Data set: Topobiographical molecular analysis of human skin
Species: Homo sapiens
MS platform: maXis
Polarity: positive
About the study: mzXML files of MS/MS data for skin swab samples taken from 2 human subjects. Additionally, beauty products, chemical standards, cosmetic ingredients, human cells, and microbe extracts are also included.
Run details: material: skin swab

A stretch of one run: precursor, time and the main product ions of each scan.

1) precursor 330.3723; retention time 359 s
Ion m/z | 105.0336 | 109.1004 | 149.0597 | 150.0643 | 268.2990 | 271.0475 | 294.3164 | 312.3259 | 313.3267 | 328.3081
Int. | 2285 | 365 | 9999 | 793 | 619 | 365 | 555 | 4047 | 1825 | 460

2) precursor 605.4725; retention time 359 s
Ion m/z | 233.1883 | 252.1110 | 261.1082 | 265.1591 | 337.1047 | 338.1149 | 365.1354 | 366.1467 | 596.8910 | 603.4017
Int. | 1510 | 1170 | 1584 | 1698 | 2678 | 1546 | 9999 | 2678 | 1584 | 3056

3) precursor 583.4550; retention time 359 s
Ion m/z | 121.0637 | 147.0822 | 233.1875 | 243.1159 | 267.1599 | 339.2702 | 365.1465 | 574.8804 | 575.3812 | 581.7403
Int. | 4376 | 5154 | 9213 | 4218 | 4530 | 4376 | 7499 | 9999 | 5935 | 4376

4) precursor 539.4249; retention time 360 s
Ion m/z | 133.0845 | 233.1904 | 407.2053 | 508.8490 | 519.0089 | 530.8547 | 531.3468 | 531.8492 | 533.8224 | 537.3340
Int. | 2857 | 6468 | 2407 | 2556 | 2933 | 9999 | 2933 | 3459 | 2556 | 4510

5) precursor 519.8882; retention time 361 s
Ion m/z | 121.0672 | 131.0692 | 233.1895 | 307.3734 | 508.8406 | 509.3422 | 509.8495 | 511.3188 | 517.3570 | 517.8546
Int. | 2042 | 2094 | 3194 | 1832 | 9163 | 3507 | 2042 | 2985 | 9999 | 3037

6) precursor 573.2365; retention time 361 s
Ion m/z | 105.0320 | 149.0592 | 150.0626 | 151.0611 | 261.1092 | 295.0741 | 337.1020 | 365.1342 | 383.2434
Int. | 2965 | 2875 | 2035 | 1903 | 6104 | 1946 | 9999 | 6458 | 1636

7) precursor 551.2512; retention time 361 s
Ion m/z | 105.0331 | 149.0594 | 150.0638 | 193.0864 | 194.0891 | 337.1035 | 341.0994 | 342.0988 | 385.1333 | 548.3589
Int. | 2966 | 9999 | 906 | 5566 | 1169 | 774 | 923 | 1021 | 676 | 593

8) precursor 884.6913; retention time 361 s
Ion m/z | 121.0650 | 233.1893 | 394.3177 | 603.2800 | 676.1761 | 696.5364 | 858.8269 | 867.5709 | 868.5724 | 869.5753
Int. | 8688 | 9999 | 3934 | 4589 | 4425 | 3934 | 4098 | 4263 | 6723 | 4754

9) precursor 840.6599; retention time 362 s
Ion m/z | 133.0852 | 135.0804 | 177.1157 | 215.1531 | 233.1941 | 277.2190 | 573.5881 | 708.1439 | 823.5273 | 824.5361
Int. | 4924 | 5694 | 6308 | 4154 | 9999 | 5540 | 4308 | 4462 | 8615 | 8307

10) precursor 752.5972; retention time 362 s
Ion m/z | 120.0943 | 121.1030 | 135.0803 | 149.0948 | 233.1900 | 393.1614 | 424.2129 | 485.1196 | 735.4913 | 736.4949
Int. | 2897 | 2617 | 3552 | 3925 | 6262 | 3459 | 2524 | 2524 | 9999 | 5329

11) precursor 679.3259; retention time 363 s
Ion m/z | 337.1023 | 337.2043 | 338.1049 | 338.2126 | 339.1124 | 355.2224 | 357.1927 | 365.1361 | 366.1393 | 529.2841
Int. | 3383 | 2162 | 3215 | 789 | 695 | 714 | 1053 | 9999 | 3835 | 771

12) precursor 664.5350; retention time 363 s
Ion m/z | 121.0636 | 160.9933 | 163.0747 | 233.1896 | 321.2528 | 365.1349 | 367.1426 | 647.4427 | 648.4401 | 649.4369
Int. | 2590 | 2086 | 2951 | 2661 | 2302 | 2302 | 2447 | 9999 | 6330 | 2158

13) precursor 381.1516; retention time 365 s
Ion m/z | 105.0327 | 106.0363 | 163.0746 | 233.9976 | 252.0085 | 270.0180 | 310.0515 | 311.0593 | 316.0017 | 334.0147
Int. | 9999 | 1892 | 4228 | 1005 | 1659 | 1052 | 2639 | 1262 | 2593 | 1705

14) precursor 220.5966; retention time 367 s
Ion m/z | 105.0326 | 106.0370 | 160.9885 | 163.0740 | 179.0028 | 197.0092 | 209.0638 | 215.0276 | 218.0694 | 219.0799
Int. | 9999 | 2307 | 3252 | 4021 | 2971 | 3776 | 7621 | 2342 | 4126 | 1294

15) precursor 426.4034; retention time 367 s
Ion m/z | 97.0646 | 117.0634 | 124.1235 | 131.0896 | 157.1207 | 216.0258 | 313.1702 | 326.1822 | 368.2809 | 399.1073
Int. | 5640 | 5384 | 6926 | 7439 | 5384 | 5640 | 5899 | 6155 | 9999 | 8207

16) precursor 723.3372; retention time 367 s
Ion m/z | 381.1092 | 382.1118 | 383.1120 | 384.1158
Int. | 9999 | 1860 | 1243 | 327

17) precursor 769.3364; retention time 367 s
Ion m/z | 105.0328 | 160.9886 | 163.0754 | 197.0104 | 323.0777 | 399.1067 | 427.1080 | 428.1091 | 445.1172 | 446.1204
Int. | 1996 | 704 | 1252 | 1096 | 548 | 607 | 9999 | 3132 | 2132 | 1428

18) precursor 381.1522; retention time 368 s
Ion m/z | 105.0334 | 106.0398 | 163.0752 | 164.0806 | 266.0224 | 297.9892 | 310.0515 | 315.9996 | 329.0573 | 334.0173
Int. | 9999 | 2663 | 9711 | 2376 | 2827 | 1681 | 1803 | 2171 | 1968 | 3606

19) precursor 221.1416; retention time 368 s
Ion m/z | 105.0331 | 117.0014 | 157.0535 | 160.9888 | 161.9943 | 163.0744 | 164.0845 | 178.9982 | 197.0117 | 215.0232
Int. | 9999 | 1111 | 741 | 1138 | 793 | 4682 | 1190 | 1983 | 1005 | 1852

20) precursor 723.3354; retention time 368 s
Ion m/z | 381.1098 | 382.1120 | 383.1073 | 384.1129
Int. | 9999 | 2824 | 1012 | 532

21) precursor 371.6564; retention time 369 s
Ion m/z | 105.0332 | 106.0363 | 163.0740 | 164.0770 | 214.9780 | 293.0331 | 309.0943 | 310.0910 | 369.1064 | 370.1129
Int. | 7651 | 1164 | 9999 | 966 | 651 | 1006 | 1183 | 828 | 651 | 5781

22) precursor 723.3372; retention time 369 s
Ion m/z | 109.1003 | 239.9678 | 269.7133 | 325.2492 | 365.1409 | 377.2016 | 381.1103 | 382.1106 | 383.1115 | 384.1082
Int. | 267 | 301 | 301 | 267 | 379 | 413 | 9999 | 3110 | 1772 | 435

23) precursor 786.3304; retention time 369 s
Ion m/z | 105.0338 | 145.0914 | 160.9931 | 163.0741 | 179.0005 | 340.0637 | 444.0944 | 445.0978 | 462.1055 | 463.1140
Int. | 2079 | 957 | 1122 | 1420 | 1914 | 1188 | 9701 | 3200 | 9999 | 3134

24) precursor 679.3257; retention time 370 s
Ion m/z | 337.1056 | 338.1076 | 365.1361 | 366.1402
Int. | 4333 | 700 | 9999 | 2361

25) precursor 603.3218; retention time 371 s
Ion m/z | 205.0045 | 208.1363 | 232.1272 | 245.1390 | 261.1107 | 337.1070 | 365.1357 | 366.1393 | 367.1461 | 601.3595
Int. | 607 | 719 | 809 | 562 | 1977 | 1101 | 9999 | 3549 | 1169 | 584

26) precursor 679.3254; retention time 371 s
Ion m/z | 337.1041 | 337.2039 | 338.1093 | 339.1081 | 365.1363 | 366.1397 | 367.1421 | 519.3116
Int. | 5331 | 351 | 994 | 271 | 9999 | 2920 | 291 | 212

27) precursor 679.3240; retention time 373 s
Ion m/z | 171.1188 | 319.1908 | 337.1052 | 337.2121 | 338.1107 | 339.1157 | 365.1365 | 366.1388 | 367.1428 | 521.2571
Int. | 206 | 236 | 4419 | 258 | 1362 | 272 | 9999 | 2106 | 294 | 228

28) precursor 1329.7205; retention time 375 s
Ion m/z | 399.1858 | 1091.5098 | 1149.4939 | 1150.5186 | 1151.5345 | 1209.5225 | 1210.5284 | 1269.5393 | 1270.5651 | 1271.5391
Int. | 3244 | 3424 | 3695 | 6216 | 3424 | 5497 | 6400 | 9823 | 9999 | 5137

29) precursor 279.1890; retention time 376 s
Ion m/z | 121.0279 | 149.0224 | 150.0272 | 151.0281 | 155.0989 | 163.0777 | 193.1622 | 205.0815 | 207.1738 | 245.2243
Int. | 821 | 9999 | 1409 | 939 | 633 | 845 | 1009 | 868 | 962 | 939

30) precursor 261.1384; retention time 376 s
Ion m/z | 90.0393 | 141.0891 | 146.0944 | 147.1175 | 151.1014 | 177.1132 | 215.0832 | 225.8934 | 239.2050 | 259.1455
Int. | 9164 | 9999 | 9577 | 9164 | 8329 | 8329 | 8750 | 9164 | 9164 | 8329

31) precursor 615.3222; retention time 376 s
Ion m/z | 133.0891 | 199.0730 | 264.1495 | 337.1049 | 338.1092 | 339.1057 | 377.2539 | 438.3498 | 582.7240 | 596.8419
Int. | 745 | 668 | 720 | 9999 | 3366 | 900 | 643 | 745 | 668 | 694

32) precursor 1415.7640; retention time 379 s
Ion m/z | 211.1466 | 235.1471 | 433.2949 | 1116.5031 | 1175.5215 | 1235.5281 | 1295.5659 | 1296.5769 | 1355.5812 | 1356.5911
Int. | 4420 | 4770 | 5000 | 4303 | 5932 | 5234 | 6626 | 6745 | 9999 | 6860

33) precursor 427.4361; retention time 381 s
Ion m/z | 97.0274 | 100.9938 | 177.1739 | 233.1521 | 324.3260 | 325.3319 | 326.3279 | 335.9604 | 341.2028 | 396.6584
Int. | 510 | 532 | 599 | 510 | 9999 | 3481 | 1064 | 599 | 532 | 687

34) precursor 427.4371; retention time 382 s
Ion m/z | 190.0276 | 266.0269 | 266.1858 | 294.1510 | 324.3253 | 325.3244 | 365.1229 | 367.2898 | 415.8156 | 424.8237
Int. | 984 | 1229 | 901 | 1066 | 9999 | 2951 | 942 | 901 | 984 | 1066

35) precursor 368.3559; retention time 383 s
Ion m/z | 105.0375 | 106.0865 | 107.0902 | 236.1520 | 301.0276 | 307.2663 | 308.2666 | 326.1860 | 350.3040 | 366.1395
Int. | 575 | 5786 | 1187 | 519 | 538 | 1391 | 742 | 538 | 1632 | 9999

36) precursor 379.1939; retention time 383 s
Ion m/z | 100.9918 | 125.0934 | 141.1103 | 145.0149 | 227.1201 | 282.1471 | 298.9202 | 313.0917 | 349.2484 | 377.2189
Int. | 8077 | 9999 | 8460 | 7693 | 8460 | 9232 | 8844 | 8077 | 8460 | 9232

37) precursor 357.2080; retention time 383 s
Ion m/z | 105.0334 | 119.0493 | 120.0499 | 163.0755 | 177.0909 | 338.3395 | 339.3068 | 339.3472 | 340.3440 | 342.2503
Int. | 1909 | 1103 | 438 | 9999 | 2680 | 2976 | 403 | 1051 | 928 | 420

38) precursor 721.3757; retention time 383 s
Ion m/z | 231.1831 | 255.1411 | 362.8622 | 365.1359 | 366.1442 | 379.1511 | 380.1565 | 381.1093 | 381.1530 | 705.4672
Int. | 928 | 1000 | 1000 | 6498 | 1535 | 9999 | 2036 | 1107 | 1178 | 1750

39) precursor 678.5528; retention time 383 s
Ion m/z | 175.1289 | 184.0763 | 333.2038 | 337.1036 | 338.1076 | 365.1354 | 366.1373 | 367.1402 | 379.2179 | 387.1768
Int. | 291 | 516 | 336 | 5165 | 908 | 9999 | 2489 | 403 | 303 | 415

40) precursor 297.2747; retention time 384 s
Ion m/z | 95.0860 | 141.1292 | 169.1587 | 170.1630 | 183.1375 | 184.1423 | 251.2372 | 252.2412 | 261.2227 | 279.2290
Int. | 703 | 1372 | 3242 | 840 | 9999 | 1183 | 6962 | 789 | 617 | 2007

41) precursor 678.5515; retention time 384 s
Ion m/z | 337.1042 | 338.1090 | 339.1122 | 365.1364 | 366.1380 | 366.1914 | 367.1461 | 368.1484 | 379.1582 | 380.1548
Int. | 4819 | 798 | 263 | 9999 | 1788 | 394 | 631 | 359 | 429 | 473

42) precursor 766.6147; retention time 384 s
Ion m/z | 121.0616 | 169.1039 | 180.0943 | 227.1262 | 247.2065 | 253.1444 | 423.1823 | 435.2258 | 749.5029 | 750.4950
Int. | 7797 | 5599 | 5198 | 5000 | 5599 | 5198 | 5198 | 5396 | 9999 | 5198

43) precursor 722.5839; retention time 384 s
Ion m/z | 227.1262 | 247.2064 | 291.2361 | 365.1352 | 366.1324 | 379.1507 | 380.1539 | 405.2097 | 705.4738 | 706.4922
Int. | 1370 | 1979 | 1522 | 7560 | 2334 | 9999 | 2841 | 1573 | 3502 | 1674

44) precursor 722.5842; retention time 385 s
Ion m/z | 247.2041 | 291.2307 | 353.2138 | 365.1341 | 366.1396 | 379.1518 | 380.1544 | 381.1019 | 705.4798 | 706.4752
Int. | 1466 | 1466 | 1353 | 6387 | 2631 | 9999 | 2669 | 2104 | 3833 | 1729

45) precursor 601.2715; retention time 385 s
Ion m/z | 105.0337 | 150.0648 | 164.0753 | 261.1091 | 262.1079 | 365.1335 | 454.2092 | 494.2838 | 593.9340 | 596.3803
Int. | 3564 | 1813 | 1688 | 2750 | 2000 | 9999 | 1750 | 1625 | 2187 | 1625

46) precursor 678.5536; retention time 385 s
Ion m/z | 177.1101 | 234.1368 | 291.2286 | 335.2522 | 337.1047 | 338.1065 | 365.1360 | 366.1360 | 661.4579 | 662.4569
Int. | 821 | 424 | 410 | 410 | 7616 | 1417 | 9999 | 1960 | 1006 | 1059

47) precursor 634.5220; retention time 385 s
Ion m/z | 187.1130 | 187.1608 | 292.2514 | 319.2271 | 337.1042 | 365.1325 | 460.5105 | 553.3029 | 617.4228 | 618.4301
Int. | 1570 | 1570 | 1570 | 2325 | 9999 | 3140 | 1629 | 2209 | 7440 | 3490

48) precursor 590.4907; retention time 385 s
Ion m/z | 133.0868 | 175.1158 | 247.2130 | 275.2798 | 291.2296 | 293.2209 | 306.1650 | 347.7193 | 573.4001 | 574.3975
Int. | 1830 | 1830 | 2484 | 2484 | 2876 | 1830 | 1896 | 1961 | 9999 | 5492

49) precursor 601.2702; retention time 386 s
Ion m/z | 123.0405 | 133.0798 | 141.1197 | 221.1396 | 230.1516 | 233.0770 | 261.1086 | 365.1320 | 366.1391 | 593.9097
Int. | 1415 | 1220 | 1366 | 1902 | 1268 | 1610 | 4048 | 9999 | 1756 | 1610

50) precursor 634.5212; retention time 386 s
Ion m/z | 121.0653 | 133.0882 | 177.1136 | 247.2123 | 291.2286 | 321.1024 | 338.1101 | 491.2817 | 617.4276 | 618.4283
Int. | 2759 | 2619 | 4068 | 3723 | 2619 | 2759 | 2275 | 2345 | 9999 | 4619

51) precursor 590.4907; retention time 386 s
Ion m/z | 133.0873 | 146.0967 | 221.1364 | 247.1997 | 273.2289 | 291.2265 | 379.1439 | 380.1553 | 573.3993 | 574.4030
Int. | 1381 | 1256 | 1632 | 1840 | 1297 | 2217 | 1548 | 1423 | 9999 | 5942

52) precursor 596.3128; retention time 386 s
Ion m/z | 105.0341 | 149.0600 | 163.0725 | 164.0812 | 193.0903 | 194.0891 | 341.1002 | 342.1091 | 369.1277 | 509.2697
Int. | 2142 | 7426 | 9999 | 2500 | 5711 | 3142 | 3784 | 3213 | 2784 | 4071

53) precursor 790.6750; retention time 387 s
Ion m/z | 261.1784 | 267.1792 | 271.2602 | 338.1013 | 357.2222 | 481.2173 | 563.5990 | 772.4751 | 773.5536 | 788.5716
Int. | 4901 | 5102 | 5102 | 4901 | 4901 | 9999 | 5308 | 5513 | 7756 | 8779

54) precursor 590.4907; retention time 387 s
Ion m/z | 131.0722 | 135.0855 | 177.1111 | 221.1391 | 291.2381 | 447.2593 | 573.4008 | 574.4013 | 575.3990 | 587.3928
Int. | 1267 | 1380 | 2197 | 1972 | 1634 | 1972 | 9999 | 6508 | 1267 | 1324

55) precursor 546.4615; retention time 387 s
Ion m/z | 121.0648 | 177.1132 | 221.1403 | 291.2282 | 292.2274 | 337.1037 | 403.2306 | 529.3738 | 530.3728 | 531.3765
Int. | 1322 | 1679 | 1357 | 1679 | 1393 | 3571 | 2999 | 9999 | 2429 | 1500

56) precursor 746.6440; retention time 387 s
Ion m/z | 133.0844 | 149.0674 | 227.1739 | 288.9636 | 394.1635 | 599.2479 | 727.5331 | 729.5320 | 730.5490 | 744.5452
Int. | 5586 | 4558 | 3824 | 3824 | 4705 | 4413 | 5294 | 3971 | 7353 | 9999

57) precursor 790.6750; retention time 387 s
Ion m/z | 221.1372 | 231.1230 | 393.6742 | 407.0162 | 512.0646 | 679.2915 | 736.1598 | 771.5082 | 773.5514 | 788.5731
Int. | 2631 | 2525 | 2737 | 2841 | 2947 | 2737 | 2631 | 2947 | 7052 | 9999

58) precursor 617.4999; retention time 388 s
Ion m/z | 221.1403 | 337.1035 | 338.1062 | 429.2936 | 455.5446 | 599.5497 | 614.3882 | 614.4788 | 615.4826 | 615.9318
Int. | 3143 | 7333 | 5523 | 3714 | 2762 | 3047 | 2666 | 9999 | 3714 | 6571

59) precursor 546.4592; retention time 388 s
Ion m/z | 133.0841 | 177.1134 | 221.1394 | 335.2564 | 337.1035 | 403.2303 | 404.2404 | 529.3728 | 530.3757 | 531.3784
Int. | 1744 | 3241 | 2415 | 2415 | 6637 | 2569 | 1988 | 9999 | 2843 | 2049

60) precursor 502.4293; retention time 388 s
Ion m/z | 118.0799 | 121.0635 | 133.0886 | 165.0919 | 291.2321 | 359.2068 | 360.2087 | 485.3479 | 486.3501 | 487.3414
Int. | 1378 | 1484 | 1626 | 1695 | 1378 | 6323 | 2049 | 9999 | 4099 | 1378

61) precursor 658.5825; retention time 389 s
Ion m/z | 177.1201 | 221.1435 | 345.2282 | 365.1350 | 366.1388 | 453.3322 | 641.4797 | 642.4778 | 656.3815 | 656.4953
Int. | 1632 | 1474 | 1474 | 4213 | 1895 | 1737 | 9999 | 2948 | 1843 | 2107

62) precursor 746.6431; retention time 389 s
Ion m/z | 132.0313 | 134.1069 | 240.1218 | 265.1618 | 310.2168 | 421.2206 | 727.5192 | 729.5264 | 730.5501 | 744.5453
Int. | 2136 | 1831 | 1908 | 2595 | 2060 | 1985 | 2136 | 5265 | 2900 | 9999

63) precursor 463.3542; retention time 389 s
Ion m/z | 133.0858 | 137.1330 | 144.0562 | 159.1181 | 168.1097 | 177.1069 | 178.1118 | 321.2064 | 415.2720 | 431.2812
Int. | 9999 | 4426 | 4754 | 4426 | 4263 | 9177 | 4263 | 3770 | 4263 | 4263

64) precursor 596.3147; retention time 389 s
Ion m/z | 105.0331 | 149.0590 | 163.0752 | 164.0791 | 193.0854 | 221.1167 | 341.1036 | 342.1076 | 399.1403 | 400.1431
Int. | 5058 | 5493 | 9999 | 785 | 6103 | 2035 | 4375 | 1163 | 727 | 712

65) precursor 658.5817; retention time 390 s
Ion m/z | 133.0845 | 177.1116 | 315.2941 | 365.1417 | 415.2480 | 639.4644 | 640.4585 | 641.4809 | 642.4843 | 656.4929
Int. | 2793 | 2031 | 1929 | 2741 | 1777 | 2436 | 1727 | 9999 | 1879 | 6395

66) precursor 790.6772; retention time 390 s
Ion m/z | 133.0867 | 221.1323 | 234.1549 | 393.7254 | 474.3421 | 523.2147 | 524.2385 | 641.5979 | 773.5604 | 788.5726
Int. | 5800 | 5654 | 4060 | 3769 | 3913 | 3769 | 4204 | 3913 | 9999 | 9569

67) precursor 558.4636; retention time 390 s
Ion m/z | 133.0849 | 147.0980 | 177.1168 | 458.7822 | 461.2581 | 549.8971 | 550.3938 | 550.8922 | 552.8578 | 556.3537
Int. | 6709 | 4211 | 6051 | 5525 | 7632 | 8683 | 9999 | 5923 | 4867 | 8422

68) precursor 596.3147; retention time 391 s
Ion m/z | 105.0335 | 149.0590 | 163.0752 | 164.0792 | 193.0863 | 221.1168 | 243.1570 | 341.1010 | 369.1335 | 399.1443
Int. | 5102 | 9999 | 9750 | 879 | 3195 | 3137 | 997 | 4765 | 1290 | 1744

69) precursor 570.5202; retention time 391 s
Ion m/z | 133.0842 | 177.1133 | 221.1383 | 337.1073 | 371.2256 | 551.4188 | 553.4318 | 554.4354 | 555.4392 | 568.4425
Int. | 4306 | 5843 | 4766 | 3922 | 7535 | 5534 | 9999 | 5998 | 3306 | 4152

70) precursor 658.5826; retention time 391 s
Ion m/z | 133.0837 | 181.1952 | 216.1223 | 271.2625 | 371.2291 | 396.8642 | 639.4675 | 641.4844 | 642.4825 | 656.4904
Int. | 2500 | 2500 | 1938 | 2374 | 2062 | 2249 | 2811 | 9999 | 4061 | 3499

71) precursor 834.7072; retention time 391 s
Ion m/z | 177.1142 | 309.1954 | 353.2166 | 458.0050 | 609.1198 | 627.3259 | 655.2929 | 805.3031 | 817.5928 | 820.5859
Int. | 6956 | 4490 | 3913 | 4345 | 3768 | 3768 | 3623 | 4058 | 9999 | 4058

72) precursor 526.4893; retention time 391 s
Ion m/z | 133.0860 | 177.1120 | 221.1373 | 243.1446 | 265.1598 | 327.2019 | 507.3880 | 509.4063 | 510.4054 | 524.4172
Int. | 4066 | 4328 | 4544 | 2077 | 2251 | 7659 | 4415 | 9999 | 4889 | 3937

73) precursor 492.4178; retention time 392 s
Ion m/z | 133.0855 | 177.1104 | 392.7488 | 483.8497 | 484.3495 | 484.8515 | 486.3278 | 486.8279 | 490.3121 | 490.8109
Int. | 3686 | 1724 | 1751 | 9999 | 3978 | 2732 | 4695 | 3633 | 2547 | 1592

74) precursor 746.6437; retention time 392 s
Ion m/z | 133.0852 | 177.1104 | 221.1383 | 309.1965 | 483.3622 | 485.3018 | 547.3364 | 729.5345 | 730.5433 | 731.5345
Int. | 3544 | 3985 | 3289 | 2532 | 4490 | 2277 | 2404 | 9999 | 4681 | 3733

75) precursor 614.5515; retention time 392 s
Ion m/z | 133.0869 | 177.1137 | 221.1392 | 309.1866 | 315.2981 | 337.1065 | 415.2539 | 597.4559 | 598.4606 | 612.4688
Int. | 2269 | 3307 | 2232 | 2193 | 2038 | 3500 | 3422 | 9999 | 5233 | 3270

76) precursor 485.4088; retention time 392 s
Ion m/z | 392.7504 | 395.7279 | 465.3784 | 466.3843 | 475.3355 | 476.8381 | 477.8420 | 482.4007 | 483.4035 | 483.8512
Int. | 6103 | 4013 | 5932 | 4070 | 3836 | 7036 | 3779 | 6802 | 5059 | 9999

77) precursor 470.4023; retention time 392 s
Ion m/z | 133.0865 | 362.2285 | 373.7153 | 461.8387 | 462.3397 | 462.8453 | 464.3156 | 464.8140 | 468.2998 | 468.8042
Int. | 2195 | 954 | 1297 | 9999 | 4235 | 1297 | 4865 | 3205 | 2213 | 2080

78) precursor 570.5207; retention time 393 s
Ion m/z | 133.0860 | 177.1137 | 221.1380 | 271.2653 | 337.1034 | 371.2268 | 551.4168 | 553.4299 | 554.4356 | 568.4384
Int. | 1555 | 2258 | 1851 | 1018 | 1315 | 3702 | 1277 | 9999 | 4165 | 2036

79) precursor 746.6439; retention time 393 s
Ion m/z | 133.0844 | 178.1145 | 309.1874 | 441.2811 | 485.3124 | 509.3972 | 715.7985 | 729.5414 | 730.5375 | 744.5504
Int. | 4952 | 2571 | 3715 | 2762 | 3048 | 3143 | 2762 | 9999 | 6954 | 2953

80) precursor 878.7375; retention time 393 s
Ion m/z | 133.0845 | 177.1114 | 191.9893 | 221.1389 | 271.2646 | 289.0345 | 352.1933 | 399.1805 | 861.6168 | 862.6177
Int. | 4677 | 3023 | 1798 | 2806 | 2374 | 2087 | 1870 | 1870 | 9999 | 5181

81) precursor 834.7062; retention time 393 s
Ion m/z | 133.0860 | 161.1132 | 221.1421 | 271.2646 | 272.6962 | 309.1834 | 353.2140 | 714.8466 | 817.5875 | 818.5890
Int. | 1729 | 1602 | 1729 | 1434 | 1265 | 1223 | 1308 | 1308 | 9999 | 2742

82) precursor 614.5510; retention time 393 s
Ion m/z | 133.0860 | 177.1100 | 221.1375 | 265.1655 | 321.2493 | 337.1108 | 415.2557 | 597.4553 | 598.4621 | 612.4730
Int. | 3318 | 2718 | 3225 | 2718 | 2073 | 2258 | 3778 | 9999 | 2258 | 2350

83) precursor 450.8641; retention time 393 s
Ion m/z | 133.0858 | 177.1088 | 199.1277 | 340.2025 | 439.8249 | 442.3020 | 442.8052 | 443.3018 | 448.3380 | 448.8380
Int. | 4197 | 2901 | 2787 | 3207 | 9999 | 8661 | 4429 | 4923 | 4429 | 3321

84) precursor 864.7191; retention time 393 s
Ion m/z | 155.0888 | 169.1968 | 177.1134 | 200.0136 | 341.0190 | 369.1608 | 682.0146 | 705.0675 | 847.6046 | 862.6164
Int. | 9394 | 8789 | 7881 | 7881 | 7881 | 7574 | 9999 | 8184 | 8789 | 8789

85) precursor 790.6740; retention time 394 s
Ion m/z | 133.0864 | 141.1644 | 177.1114 | 221.1384 | 265.1669 | 315.2875 | 353.2165 | 773.5643 | 774.5647 | 775.5626
Int. | 2742 | 1879 | 3402 | 2640 | 1930 | 2589 | 2742 | 9999 | 9448 | 2284

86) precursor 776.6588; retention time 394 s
Ion m/z | 133.0860 | 177.1100 | 221.1353 | 257.2474 | 353.2237 | 759.5486 | 760.5573 | 761.5465 | 773.5607 | 774.5634
Int. | 4217 | 1992 | 2304 | 1992 | 2070 | 9999 | 1796 | 3007 | 2186 | 4217

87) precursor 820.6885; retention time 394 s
Ion m/z | 133.0860 | 161.1182 | 177.1089 | 221.1354 | 315.2798 | 803.5724 | 804.5678 | 805.5535 | 817.5850 | 818.5988
Int. | 4823 | 3245 | 3068 | 3508 | 3508 | 5787 | 3508 | 4035 | 9999 | 5000

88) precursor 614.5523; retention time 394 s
Ion m/z | 133.0874 | 177.1115 | 221.1385 | 265.1673 | 271.2653 | 415.2545 | 582.3658 | 597.4578 | 598.4571 | 599.4582
Int. | 2176 | 1574 | 1713 | 911 | 942 | 1034 | 1188 | 9999 | 3504 | 1127

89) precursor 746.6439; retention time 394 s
Ion m/z | 133.0866 | 177.1101 | 205.1438 | 222.1376 | 265.1665 | 271.2611 | 353.2147 | 729.5329 | 730.5396 | 744.5520
Int. | 2460 | 2647 | 1043 | 1150 | 1123 | 1524 | 1150 | 9999 | 4625 | 1123

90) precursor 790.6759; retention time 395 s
Ion m/z | 133.0864 | 161.1221 | 177.1130 | 309.2024 | 315.3026 | 338.3954 | 592.3742 | 773.5601 | 774.5648 | 775.5589
Int. | 3116 | 1818 | 2662 | 2597 | 2207 | 2142 | 2207 | 9999 | 5325 | 2793

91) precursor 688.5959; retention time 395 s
Ion m/z | 133.0835 | 177.1110 | 257.2470 | 309.1890 | 315.2832 | 503.3025 | 671.4935 | 672.4991 | 685.5121 | 686.5135
Int. | 4258 | 4707 | 3677 | 2064 | 2097 | 2644 | 9999 | 7224 | 3000 | 2097

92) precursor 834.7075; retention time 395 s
Ion m/z | 133.0832 | 161.1259 | 199.1009 | 271.0670 | 309.1849 | 315.2912 | 389.1078 | 817.5919 | 818.5850 | 819.5929
Int. | 4354 | 2500 | 2822 | 2177 | 2419 | 2742 | 2338 | 9999 | 5645 | 4516

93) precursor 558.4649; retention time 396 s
Ion m/z | 133.0859 | 177.1143 | 221.1374 | 290.1580 | 549.8913 | 550.3950 | 550.8937 | 552.3683 | 552.8688 | 553.3651
Int. | 5702 | 2107 | 2768 | 1653 | 9999 | 9048 | 3345 | 2685 | 3057 | 1941

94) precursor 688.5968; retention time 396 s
Ion m/z | 133.0859 | 177.1124 | 257.2488 | 271.2685 | 327.1996 | 503.3083 | 671.4944 | 672.4934 | 685.5128 | 686.5161
Int. | 1832 | 2944 | 2042 | 1652 | 1832 | 2402 | 9999 | 2223 | 2253 | 1892

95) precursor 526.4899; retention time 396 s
Ion m/z | 133.0855 | 177.1125 | 221.1381 | 265.1627 | 315.2894 | 327.2011 | 328.2053 | 428.7619 | 509.4063 | 510.4091
Int. | 3440 | 2671 | 3081 | 1429 | 1548 | 4523 | 1085 | 1085 | 9999 | 3890

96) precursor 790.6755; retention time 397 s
Ion m/z | 133.0888 | 141.1670 | 183.2101 | 271.2642 | 309.1838 | 315.2868 | 353.2282 | 773.5646 | 774.5737 | 775.5639
Int. | 8313 | 2207 | 2500 | 4117 | 3310 | 5441 | 3456 | 9999 | 4633 | 4414

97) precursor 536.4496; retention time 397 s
Ion m/z | 133.0853 | 177.1126 | 333.1821 | 439.2467 | 527.8802 | 528.3781 | 528.8788 | 530.3552 | 530.8532 | 531.3702
Int. | 5093 | 1881 | 2139 | 2398 | 9999 | 9591 | 3246 | 5569 | 1771 | 2583

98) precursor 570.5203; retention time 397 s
Ion m/z | 133.0852 | 177.1125 | 183.2093 | 221.1373 | 265.1672 | 371.2259 | 372.2261 | 538.3337 | 553.4299 | 554.4340
Int. | 4211 | 1954 | 1319 | 2157 | 2259 | 4363 | 1294 | 1725 | 9999 | 3400

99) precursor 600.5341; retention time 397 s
Ion m/z | 133.0379 | 177.0490 | 221.0604 | 257.1545 | 301.1621 | 309.0800 | 415.1043 | 583.2341 | 584.2361 | 597.2441
Int. | 4216 | 2389 | 1895 | 2534 | 1325 | 1277 | 2572 | 9999 | 4237 | 1383

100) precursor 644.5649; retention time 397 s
Ion m/z | 133.0389 | 177.0457 | 213.1477 | 257.1564 | 327.0796 | 627.2455 | 628.2499 | 637.7209 | 641.2537 | 642.2608
Int. | 5115 | 3456 | 3318 | 4562 | 2534 | 9999 | 3962 | 2995 | 3409 | 4793
